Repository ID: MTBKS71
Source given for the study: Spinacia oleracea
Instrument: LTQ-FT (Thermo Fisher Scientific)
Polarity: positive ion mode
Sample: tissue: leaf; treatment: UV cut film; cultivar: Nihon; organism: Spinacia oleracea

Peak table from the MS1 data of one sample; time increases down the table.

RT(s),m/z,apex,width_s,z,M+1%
1927,552.849,1.5e4,44,-,-
1927,502.593,1.2e4,46,-,-
1927,460.711,1.0e4,27,-,-
1927,266.233,8.5e3,17,-,-
1927,1004.781,8.1e3,19,-,-
1931,552.855,1.4e4,28,-,-
1931,789.791,1.3e4,12,-,-
1931,804.263,1.2e4,23,-,-
1931,541.613,1.1e4,30,-,-
1931,921.419,8.6e3,17,-,-
1933,1339.100,2.1e4,14,-,-
1933,1338.767,1.8e4,21,1,30
1933,1338.432,1.7e4,19,1,68
1933,803.260,1.3e4,19,-,-
1935,541.281,2.4e4,21,-,-
1935,308.001,1.4e4,19,-,-
1935,394.901,1.1e4,12,-,-
1935,921.402,1.1e4,23,-,-
1935,502.600,1.0e4,16,-,-
1935,460.717,9.3e3,12,-,-
1937,350.117,2.9e4,21,-,-
1937,691.061,1.9e4,46,-,-
1937,425.274,1.1e4,51,-,-
1937,1382.073,1.0e4,17,-,-
1939,309.998,1.7e4,17,-,-
1939,804.062,1.6e4,23,-,-
1939,1338.097,1.0e4,17,-,-
1941,551.854,1.3e4,117,-,-
1941,394.892,1.2e4,29,-,-
1943,614.277,1.9e4,25,-,-
1943,1105.661,1.2e4,62,-,-
1943,394.895,1.2e4,48,-,-
1943,425.269,1.1e4,15,-,-
1945,614.267,2.0e4,37,-,-
1945,691.049,2.0e4,26,-,-
1945,552.842,1.6e4,33,-,-
1945,789.766,1.5e4,20,-,-
1945,1382.053,1.3e4,20,-,-
1945,381.036,1.2e4,43,-,-
1945,927.460,1.2e4,9,1,42
